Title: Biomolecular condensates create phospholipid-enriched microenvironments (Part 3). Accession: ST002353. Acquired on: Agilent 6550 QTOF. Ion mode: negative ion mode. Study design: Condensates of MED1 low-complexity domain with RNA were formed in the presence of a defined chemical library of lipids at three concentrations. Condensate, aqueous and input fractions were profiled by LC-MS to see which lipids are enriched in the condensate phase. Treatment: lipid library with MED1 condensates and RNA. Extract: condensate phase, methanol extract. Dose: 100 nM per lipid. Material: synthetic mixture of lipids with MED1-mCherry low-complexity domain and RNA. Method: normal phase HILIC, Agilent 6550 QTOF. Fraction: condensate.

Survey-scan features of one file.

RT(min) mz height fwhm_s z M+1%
0.60 344.998 1.8e6 4 1 18
0.60 116.929 1.0e6 9 - -
0.60 341.999 8.4e5 4 1 16
0.60 267.015 6.4e5 6 - -
0.60 253.000 5.7e5 5 - -
0.60 340.001 5.2e5 5 1 27
0.60 162.020 5.1e5 6 - -
0.60 249.999 2.7e5 4 - -
0.60 304.010 2.6e5 6 - -
0.60 117.929 1.2e5 8 - -
0.60 223.025 1.2e5 6 - -
0.60 241.000 1.1e5 5 - -
0.60 349.002 1.0e5 14 - -
0.60 359.991 9.5e4 5 - -
0.60 158.939 9.3e4 15 - -
0.60 209.011 7.8e4 7 - -
0.60 260.020 6.9e4 4 - -
0.60 126.905 5.0e4 13 - -
0.60 405.024 4.3e4 7 - -
0.61 234.005 8.5e6 5 1 10
0.61 326.031 6.9e6 9 1 17
0.61 190.015 2.7e6 5 1 9
0.61 252.015 1.4e6 5 - -
0.61 417.072 8.4e5 9 1 34
0.61 59.014 8.0e5 17 - -
0.61 282.041 7.8e5 9 1 17
0.61 285.989 5.0e5 10 1 15
0.61 418.032 4.7e5 5 1 20
0.61 316.044 4.5e5 9 - -
0.61 358.056 4.4e5 9 1 20
0.61 305.099 4.0e5 15 1 13
0.61 360.035 3.2e5 5 - -
0.61 255.233 3.2e5 16 1 18
0.61 358.020 2.9e5 8 1 25
0.61 374.015 2.6e5 6 1 21
0.61 146.025 2.5e5 7 - -
0.61 264.015 2.4e5 6 - -
0.61 266.030 2.3e5 8 - -
0.61 376.030 2.2e5 5 - -
0.61 268.014 1.7e5 5 - -
0.61 225.004 1.7e5 6 - -
0.61 300.051 1.4e5 9 - -
0.61 332.005 1.4e5 6 - -
0.61 208.025 1.4e5 6 - -
0.61 607.133 1.3e5 11 - -
0.61 248.020 1.2e5 14 - -
0.61 164.035 1.2e5 6 - -
0.61 578.078 1.1e5 11 1 28
0.61 356.040 1.1e5 11 - -
0.61 636.088 1.1e5 12 1 50
0.61 650.099 1.0e5 6 - -
0.61 388.031 1.0e5 9 - -
0.61 639.092 9.8e4 17 - -
0.61 165.020 9.5e4 15 - -
0.61 206.010 8.6e4 14 - -
0.61 172.999 8.4e4 15 - -
0.61 386.087 8.2e4 10 - -
0.61 269.248 8.1e4 15 - -
0.61 254.045 8.0e4 11 - -
0.61 390.046 8.0e4 8 - -
0.61 658.066 7.6e4 15 - -
0.61 219.488 7.4e4 7 - -
0.61 256.061 6.8e4 5 - -
0.61 364.030 6.7e4 8 - -
0.61 115.921 6.6e4 15 - -
0.61 224.021 6.6e4 5 - -
0.61 220.025 6.4e4 5 - -
0.61 239.020 6.1e4 4 - -
0.61 377.023 6.1e4 9 - -
0.61 314.030 5.7e4 10 - -
0.61 390.012 5.6e4 4 - -
0.61 241.217 5.3e4 15 - -
0.61 233.020 5.0e4 4 - -
0.61 378.014 4.9e4 6 - -
0.61 140.983 4.9e4 4 - -
0.61 222.040 4.8e4 4 - -
0.61 375.046 4.5e4 5 - -
0.61 356.007 4.5e4 9 - -
0.61 348.034 4.4e4 4 - -
0.61 424.032 4.3e4 4 - -
0.61 334.023 4.3e4 4 - -
0.61 330.026 4.2e4 9 - -
0.61 284.000 4.2e4 9 - -
0.63 313.065 2.4e5 16 1 20
0.63 155.002 1.1e5 17 - -
0.63 449.098 6.5e4 10 - -
0.63 435.081 5.2e4 13 - -
0.65 139.004 4.5e5 15 1 11
0.65 292.891 1.2e5 15 - -
0.65 233.924 8.6e4 15 - -
0.65 130.945 4.5e4 14 - -
0.65 130.993 4.2e4 15 - -
0.66 232.925 4.9e5 15 - -
0.66 298.035 1.1e5 15 - -
0.66 310.902 7.1e4 15 - -
0.66 188.983 4.5e4 14 - -
0.68 162.983 7.8e4 16 - -
0.68 234.922 6.8e4 15 - -
0.68 351.220 6.4e4 17 - -
0.70 283.264 2.8e5 16 1 20
0.70 172.958 2.0e5 16 - -
0.70 340.045 1.1e5 15 - -
0.70 292.945 8.7e4 15 - -
0.70 379.251 8.0e4 15 - -
0.70 88.004 5.4e4 15 - -
0.71 138.020 5.0e4 14 - -
0.73 248.973 1.9e6 16 1 2
0.73 194.906 1.4e5 14 - -
0.73 335.046 9.6e4 16 - -
0.73 239.128 7.4e4 15 - -
0.73 123.545 4.9e4 14 - -
0.73 118.993 4.9e4 15 - -
0.73 290.099 4.7e4 14 - -
0.73 215.067 4.1e4 15 - -
0.75 391.009 6.4e5 16 1 25
0.75 123.044 3.7e5 15 - -
0.75 351.049 1.8e5 14 - -
0.75 170.082 7.8e4 15 - -
0.75 227.201 7.5e4 16 - -
0.75 241.108 4.6e4 14 - -
0.75 72.993 4.5e4 15 - -
0.76 291.151 2.6e6 12 - -
0.76 194.990 4.5e4 15 - -
0.76 143.082 4.3e4 13 - -
0.78 145.038 2.7e6 15 - -
0.78 145.540 2.7e5 15 - -
0.78 369.060 1.4e5 14 - -
0.78 233.154 1.1e5 16 - -
0.78 94.995 8.7e4 16 - -
0.78 389.015 4.8e4 15 - -
0.78 473.032 4.6e4 12 - -
0.80 291.087 2.5e7 17 1 24
0.80 605.155 3.7e5 16 1 23
0.80 247.093 1.2e5 16 - -
0.80 273.072 1.1e5 15 - -
0.80 187.072 6.4e4 15 - -
0.80 158.106 5.5e4 14 - -
0.86 293.179 8.0e5 8 1 16
0.86 421.226 4.4e5 8 1 22
0.86 321.210 9.9e4 7 - -
0.86 337.204 9.7e4 7 - -
0.86 591.033 9.2e4 8 - -
0.86 323.188 7.4e4 9 - -
0.86 98.949 4.8e4 5 - -
0.88 299.947 4.8e6 13 - -
0.88 300.941 4.2e6 13 1 4
0.88 265.149 2.8e6 10 1 13
0.88 325.185 2.6e6 22 1 18
0.88 339.200 1.5e6 21 1 21
0.88 309.174 2.6e5 14 1 17
0.88 279.163 1.5e5 10 - -
0.88 294.952 1.2e5 13 - -
0.88 417.210 1.1e5 20 - -
0.88 353.205 1.1e5 15 - -
0.88 342.944 7.0e4 10 - -
0.88 260.947 5.4e4 15 - -
0.90 280.953 1.2e6 15 1 5
0.90 557.239 1.2e6 13 1 25
0.90 617.275 1.1e6 19 1 31
0.90 603.260 1.0e6 20 1 30
0.90 631.291 6.5e5 18 1 32
0.90 585.269 3.3e5 12 1 28
0.90 589.243 2.7e5 20 1 30
0.90 713.316 1.2e5 12 1 36
0.90 571.253 6.6e4 13 - -
0.90 643.950 5.2e4 7 - -
0.90 314.938 5.0e4 11 - -
0.90 645.298 4.7e4 16 - -
0.91 598.892 1.5e5 8 - -
0.91 601.264 9.9e4 13 - -
0.91 709.300 5.1e4 18 - -
0.93 615.920 1.4e6 9 1 10
0.93 728.047 6.5e4 13 - -
0.94 435.958 1.0e6 18 1 9
0.96 421.942 8.8e4 18 - -
0.98 298.949 2.6e7 20 - -
0.99 418.974 4.5e4 17 - -
1.03 312.172 4.2e5 22 - -
1.03 489.277 1.9e5 19 1 29
1.04 651.375 9.6e4 16 1 44
1.04 665.390 5.5e4 14 - -
1.06 212.980 6.9e4 17 - -
1.08 311.169 2.3e6 22 - -
1.08 297.153 8.1e5 20 1 17
1.08 168.990 1.8e5 17 - -
1.08 313.168 1.1e5 21 - -
1.08 637.359 1.0e5 16 1 40
1.08 623.344 7.7e4 15 1 41
1.09 126.953 1.5e5 19 - -
1.11 473.282 1.6e5 15 1 30
1.11 419.043 7.4e4 15 - -
1.16 61.988 1.0e6 18 - -
1.16 326.030 3.6e5 14 - -
1.16 499.102 5.3e4 14 - -
1.16 124.985 4.9e4 12 - -
1.18 309.102 1.6e6 4 1 14
1.18 161.914 2.4e5 8 - -
1.18 207.012 1.5e5 11 1 12
1.18 146.966 6.2e4 10 - -
1.19 248.974 1.5e6 41 1 2
1.19 110.976 5.7e5 10 - -
1.19 162.983 9.9e4 15 - -
1.19 118.993 5.3e4 14 - -
1.19 180.842 4.7e4 4 - -
1.19 178.844 4.6e4 4 - -
1.21 485.283 1.8e6 6 1 30
1.21 112.986 1.6e6 5 - -
1.21 171.012 5.1e5 5 1 7
1.21 68.996 2.5e5 5 - -
1.21 185.027 1.7e5 6 - -
1.21 169.017 1.2e5 7 - -
1.21 226.981 5.7e4 5 - -
1.21 283.111 4.8e4 4 - -
1.21 183.033 4.4e4 6 - -
1.23 133.992 2.3e6 5 1 4
1.23 426.083 1.5e6 5 1 15
1.23 182.979 2.3e5 6 - -
1.23 80.965 1.4e5 5 - -
1.23 154.064 8.1e4 6 - -
1.23 327.033 6.9e4 14 - -
1.23 144.992 6.8e4 5 - -
1.23 200.003 5.4e4 5 - -
1.23 174.005 5.1e4 4 - -
1.23 155.071 4.9e4 5 - -
1.23 155.002 4.8e4 7 - -
1.23 282.040 4.5e4 12 - -
1.23 100.004 4.3e4 4 - -
1.24 463.100 2.3e5 5 1 20
1.24 777.372 1.3e5 7 1 43
1.24 475.069 1.3e5 5 - -
1.24 349.096 1.2e5 5 - -
1.24 214.969 6.8e4 32 - -
1.24 477.117 6.0e4 7 - -
1.24 417.073 5.0e4 12 - -
1.26 403.066 4.3e5 19 1 14
1.26 134.895 3.8e5 32 - -
1.26 605.155 1.9e5 4 - -
1.26 136.892 1.4e5 88 - -
1.26 139.004 1.2e5 13 - -
1.26 391.008 6.9e4 9 1 27
1.26 153.869 5.5e4 13 - -
1.26 419.040 5.0e4 8 - -
1.26 135.895 4.5e4 30 - -
1.27 692.339 1.1e5 6 1 33
1.27 788.975 8.0e4 7 1 19
1.29 636.277 3.2e5 6 1 28
1.29 664.308 2.6e5 6 1 32
1.29 608.245 2.5e5 6 1 26
1.29 709.300 7.4e4 7 1 52
1.29 422.229 6.0e4 7 - -
1.29 903.334 5.7e4 10 1 57
1.29 737.329 5.3e4 6 1 41
1.31 946.349 5.9e5 9 1 56
1.31 686.269 1.6e5 8 1 31
1.31 658.238 1.5e5 7 1 27
1.31 580.214 1.0e5 7 1 28
1.31 653.243 9.6e4 6 1 47
1.31 681.270 8.7e4 6 1 47
1.31 714.301 7.7e4 9 1 34
1.31 183.004 4.7e4 7 - -
1.31 935.979 4.5e4 5 - -
1.31 757.313 4.5e4 7 1 57
1.32 919.331 8.0e5 9 1 58
1.32 625.215 7.9e4 6 1 49
1.32 630.206 6.6e4 8 - -
1.32 818.487 4.6e4 9 1 63
1.32 729.282 4.3e4 7 - -
1.32 724.974 4.2e4 6 - -
1.34 801.984 1.0e6 6 1 19
1.34 522.322 4.5e4 7 - -
1.36 774.965 2.7e5 8 1 19
1.36 671.266 7.0e4 8 1 36
1.36 495.303 6.2e4 7 1 34
1.36 698.286 5.0e4 6 1 41
1.38 564.344 6.8e4 6 1 37
1.38 346.147 5.2e4 5 - -
1.38 479.223 4.8e4 5 - -
1.39 233.155 1.1e5 12 - -
1.39 613.460 7.6e4 4 - -
1.39 239.129 5.5e4 21 - -
1.41 519.252 2.1e5 6 1 35
1.41 453.235 7.3e4 6 1 26
1.41 337.142 5.5e4 4 - -
1.41 334.001 4.6e4 10 - -
1.42 283.265 1.0e6 4 1 20
1.42 319.240 3.8e5 4 1 21
1.42 390.240 2.1e5 7 1 24
1.42 561.488 1.8e5 4 1 41
1.42 426.216 1.4e5 8 1 28
1.42 425.142 8.8e4 4 - -
1.42 563.503 7.2e4 4 - -
1.44 255.234 1.4e6 5 1 16
1.44 437.241 1.2e6 8 1 24
1.44 281.249 4.7e5 4 1 19
1.44 317.225 2.2e5 4 1 20
1.44 393.278 1.8e5 7 1 24
1.44 279.233 1.1e5 4 - -
1.44 369.981 8.1e4 5 - -
1.44 315.210 5.6e4 4 - -
1.44 352.010 5.1e4 9 - -
1.44 409.165 4.8e4 3 - -
1.46 410.222 6.1e6 7 1 21
1.46 227.202 6.9e5 4 1 16
1.46 242.176 1.6e5 7 - -
1.46 372.304 1.3e5 8 1 24
1.46 278.153 4.6e4 8 - -
1.46 365.246 4.5e4 8 - -
1.46 263.177 4.2e4 4 - -
1.47 333.220 2.4e5 5 1 20
1.47 297.243 1.2e5 5 - -
1.47 341.161 6.0e4 5 - -
1.47 299.259 6.0e4 5 - -
1.47 305.188 5.3e4 5 - -
1.47 481.344 5.2e4 4 - -
1.47 323.996 4.9e4 8 - -
1.47 271.227 4.8e4 4 - -
1.51 121.030 7.0e5 6 1 7
1.51 293.177 3.2e5 5 1 18
1.51 309.171 3.2e5 5 1 18
1.51 421.155 3.0e5 6 1 23
1.51 313.065 1.8e5 18 1 15
1.51 269.140 1.4e5 5 - -
1.51 345.148 1.3e5 4 1 24
1.51 329.153 1.1e5 5 - -
1.51 129.024 9.0e4 7 - -
1.51 353.199 7.3e4 6 - -
1.51 388.297 5.3e4 7 1 28
1.51 221.082 5.2e4 4 - -
1.52 282.882 2.0e5 6 - -
1.52 284.879 1.1e5 6 - -
1.52 404.292 5.6e4 13 - -
1.54 250.910 3.2e5 6 1 8
1.54 434.879 2.8e5 6 1 15
1.54 388.190 2.2e5 4 - -
1.54 352.213 2.1e5 4 - -
1.54 253.145 7.7e4 6 - -
1.54 289.123 4.7e4 6 - -
1.54 438.871 4.3e4 6 - -
1.56 402.907 1.7e6 5 1 12
1.56 406.900 1.9e5 6 1 14
1.56 429.925 1.6e5 6 1 15
1.56 618.846 5.0e4 5 - -
1.57 218.939 5.0e5 5 - -
1.57 220.936 2.5e5 5 - -
1.57 586.875 1.6e5 6 1 18
1.57 416.922 4.2e4 7 - -
1.59 605.156 1.9e5 14 1 23
1.59 183.067 1.5e5 6 - -
1.59 289.169 7.4e4 7 - -
1.61 370.935 7.0e5 6 1 12
1.61 554.903 1.6e5 5 - -
1.61 397.953 6.6e4 5 - -
1.61 374.928 6.4e4 6 - -
1.61 424.983 6.3e4 6 - -
1.61 384.950 5.2e4 7 - -
1.61 170.943 4.6e4 14 - -
1.61 426.982 4.1e4 5 - -
1.62 34.968 5.6e5 17 - -
1.62 234.005 2.2e5 37 - -
1.62 556.899 1.1e5 5 - -
1.62 381.010 6.5e4 5 - -
1.64 186.967 2.2e6 6 1 5
1.64 59.013 3.1e5 8 - -
1.64 36.965 2.9e5 17 - -
1.64 522.931 2.9e5 5 1 18
1.64 211.012 1.8e5 4 - -
1.64 241.108 1.4e5 6 - -
1.64 190.015 7.5e4 37 - -
1.64 190.959 7.2e4 5 - -
1.64 340.046 4.6e4 45 - -
1.66 297.149 2.0e5 5 - -
1.66 355.153 1.3e5 5 - -
1.66 342.957 8.2e4 4 - -
1.67 338.963 1.2e6 5 1 11
1.67 214.988 5.2e5 5 - -
1.67 216.986 1.8e5 4 - -
1.67 490.959 1.7e5 4 - -
1.67 322.215 1.2e5 4 - -
1.67 352.979 9.0e4 3 - -
1.69 170.083 2.1e5 5 - -
1.69 364.223 4.8e4 4 - -
1.71 773.535 9.9e5 4 1 46
1.71 747.519 9.2e5 5 1 43
1.71 721.503 7.1e5 7 1 40
1.71 745.503 6.3e5 4 1 47
1.71 719.487 6.0e5 4 1 43
1.71 1065.624 1.8e5 4 1 58
1.71 1039.608 1.8e5 5 1 52
1.71 1013.592 1.5e5 7 1 50
1.71 1037.593 1.2e5 4 1 53
1.71 1011.577 1.2e5 4 1 49
1.72 292.087 4.3e6 24 1 17
1.72 273.073 8.1e4 26 - -
1.74 305.099 1.1e5 37 - -
1.74 247.093 9.5e4 25 - -
1.74 215.067 5.0e4 51 - -
1.82 571.165 1.5e5 6 1 32
1.82 290.099 5.9e4 33 - -
1.82 863.256 5.5e4 5 - -
1.84 198.955 5.6e4 13 - -
